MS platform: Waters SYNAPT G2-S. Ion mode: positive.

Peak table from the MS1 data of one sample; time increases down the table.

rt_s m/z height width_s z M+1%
542 401.224 6.1e2 9 - -
542 203.140 5.2e2 36 - -
542 81.063 3.4e2 40 - -
546 235.130 7.0e2 85 - -
546 219.136 5.7e2 29 - -
546 149.019 2.8e2 21 - -
546 87.998 2.8e2 12 - -
546 289.142 2.3e2 16 - -
548 214.915 6.0e2 18 - -
548 333.210 5.5e2 23 - -
548 219.051 2.6e2 19 - -
549 144.133 7.0e2 7 - -
549 269.138 6.4e2 16 - -
549 194.114 5.4e2 55 - -
549 189.087 5.2e2 40 - -
549 297.170 4.4e2 19 - -
549 157.078 4.0e2 12 - -
549 255.121 3.2e2 19 - -
551 291.158 8.1e2 21 - -
551 125.090 6.6e2 7 - -
551 102.007 4.3e2 31 - -
551 140.063 4.0e2 14 - -
551 309.170 3.9e2 23 - -
551 176.103 3.5e2 12 - -
551 145.950 3.3e2 36 - -
553 267.158 6.4e2 21 - -
553 183.110 4.8e2 93 - -
553 126.965 3.5e2 61 - -
553 413.276 3.3e2 17 - -
555 442.347 8.1e2 7 - -
555 195.135 6.7e2 38 - -
555 271.151 6.2e2 9 - -
555 131.925 5.4e2 40 - -
555 301.077 4.8e2 132 - -
555 281.177 4.1e2 35 - -
555 345.231 3.8e2 10 - -
555 149.091 3.5e2 12 - -
555 239.126 3.4e2 16 - -
558 175.072 9.2e2 13 - -
558 104.947 3.6e2 16 - -
558 365.208 3.3e2 9 - -
558 353.197 2.4e2 11 - -
560 237.142 5.1e2 23 - -
560 225.144 3.6e2 34 - -
560 323.168 3.5e2 18 - -
560 273.088 3.0e2 23 - -
562 137.959 7.2e2 72 - -
562 215.045 6.6e2 18 - -
562 413.144 4.2e2 11 - -
562 285.243 3.4e2 39 - -
562 98.506 3.3e2 38 - -
562 283.189 2.9e2 15 - -
564 199.036 6.7e2 9 - -
564 138.967 3.6e2 36 - -
564 337.238 3.5e2 21 - -
564 92.960 2.5e2 13 - -
566 467.180 4.0e2 17 - -
566 128.057 3.6e2 31 - -
566 289.143 3.2e2 17 - -
566 179.060 3.2e2 18 - -
568 220.204 7.3e2 28 - -
568 194.115 7.1e2 85 - -
568 265.179 6.1e2 24 - -
568 94.959 3.3e2 82 - -
568 145.060 3.2e2 34 - -
568 174.144 3.1e2 9 - -
568 117.064 2.8e2 15 - -
571 189.017 9.3e2 11 - -
571 217.101 7.8e2 26 - -
571 125.980 6.4e2 65 - -
571 112.961 5.4e2 106 - -
571 213.887 5.1e2 43 - -
571 191.938 5.0e2 82 - -
571 295.191 3.2e2 9 - -
571 273.147 3.2e2 35 - -
571 156.037 2.9e2 19 - -
571 225.126 1.6e2 22 - -
573 207.136 7.5e2 24 - -
573 189.087 6.9e2 20 - -
573 295.155 4.7e2 53 - -
573 339.056 4.4e2 11 - -
573 347.189 3.4e2 24 - -
575 230.888 9.1e2 64 - -
575 195.134 7.7e2 13 - -
575 261.145 7.3e2 18 - -
575 163.145 6.3e2 15 - -
575 153.123 6.3e2 45 - -
575 115.973 5.9e2 78 - -
575 251.202 3.6e2 17 - -
575 114.964 3.1e2 15 - -
577 239.161 8.9e2 10 - -
577 125.090 4.2e2 11 - -
577 251.127 3.9e2 28 - -
577 199.146 3.7e2 32 - -
577 271.153 3.7e2 19 - -
577 223.130 3.3e2 15 - -
577 349.184 2.7e2 24 - -
577 295.228 2.7e2 11 - -
579 263.162 8.2e2 19 - -
579 191.103 5.6e2 82 - -
579 179.103 4.6e2 30 - -
579 185.113 4.4e2 15 - -
579 258.885 3.7e2 34 - -
579 154.985 3.6e2 41 - -
579 331.214 3.4e2 13 - -
579 349.205 3.2e2 32 - -
579 313.907 2.9e2 26 - -
579 309.149 2.7e2 11 - -
581 309.210 9.2e2 22 - -
581 255.067 7.9e2 17 - -
581 111.962 6.7e2 91 - -
581 299.128 6.6e2 13 - -
581 505.348 4.3e2 13 - -
581 411.189 4.1e2 9 - -
581 195.078 4.0e2 13 - -
584 173.092 4.5e2 75 - -
584 229.120 4.4e2 19 - -
584 139.959 3.9e2 9 - -
584 211.167 3.6e2 15 - -
584 310.210 3.5e2 17 - -
584 138.975 2.8e2 24 - -
584 353.196 2.3e2 18 - -
586 273.169 7.0e2 47 - -
586 203.104 6.4e2 26 - -
586 114.959 6.1e2 49 - -
586 207.169 3.9e2 10 - -
586 414.148 3.8e2 28 - -
586 140.064 3.3e2 21 - -
586 413.275 3.2e2 18 - -
586 187.108 3.1e2 34 - -
586 257.116 2.7e2 17 - -
588 397.174 8.0e2 15 - -
588 163.107 6.6e2 13 - -
588 248.862 5.4e2 82 - -
588 173.128 5.1e2 32 - -
588 335.188 3.5e2 19 - -
588 361.206 2.8e2 24 - -
588 157.095 2.7e2 24 - -
590 107.079 7.6e2 28 - -
590 253.142 6.6e2 28 - -
590 234.220 6.5e2 32 - -
590 309.172 6.0e2 28 - -
590 199.108 6.0e2 28 - -
590 100.504 4.0e2 49 - -
590 98.966 2.8e2 49 - -
592 431.272 8.5e2 9 - -
592 109.095 7.8e2 19 - -
592 245.265 4.6e2 15 - -
592 311.186 4.6e2 18 - -
592 299.166 3.9e2 19 - -
592 101.053 3.8e2 34 - -
592 109.963 3.5e2 57 - -
592 177.088 3.4e2 60 - -
592 128.056 3.4e2 13 - -
592 329.253 2.5e2 22 - -
594 207.172 8.5e2 32 - -
594 192.156 7.5e2 38 - -
594 114.962 3.5e2 11 - -
594 89.500 3.5e2 68 - -
594 69.987 3.1e2 19 - -
594 323.187 3.1e2 37 - -
594 321.209 2.3e2 13 - -
597 273.167 8.2e2 38 - -
597 99.962 8.2e2 28 - -
597 251.163 8.0e2 66 - -
597 221.188 6.3e2 7 - -
597 213.107 4.6e2 22 - -
597 375.184 3.8e2 37 - -
597 91.499 3.5e2 13 - -
597 287.201 3.4e2 21 - -
597 157.080 3.3e2 51 - -
597 319.230 3.0e2 24 - -
597 321.171 3.0e2 34 - -
597 317.177 2.9e2 24 - -
597 199.128 2.9e2 32 - -
597 140.955 2.6e2 24 - -
597 138.984 2.5e2 28 - -
599 180.077 7.0e2 11 - -
599 127.974 6.4e2 82 - -
599 140.990 6.3e2 49 - -
599 151.107 6.0e2 32 - -
599 233.077 5.2e2 39 - -
599 301.080 5.0e2 49 - -
599 336.224 4.0e2 13 - -
599 305.176 4.0e2 36 - -
599 175.071 4.0e2 24 - -
599 111.074 2.3e2 32 - -
599 114.086 1.9e2 26 - -
601 315.217 8.8e2 6 - -
601 361.184 8.7e2 21 - -
601 247.131 5.3e2 6 - -
601 359.170 5.0e2 43 - -
601 126.954 4.9e2 34 - -
601 289.142 4.1e2 24 - -
601 425.203 4.1e2 11 - -
601 429.110 3.9e2 22 - -
601 243.883 3.1e2 26 - -
601 315.183 2.7e2 17 - -
601 281.210 2.3e2 9 - -
601 213.111 2.2e2 13 - -
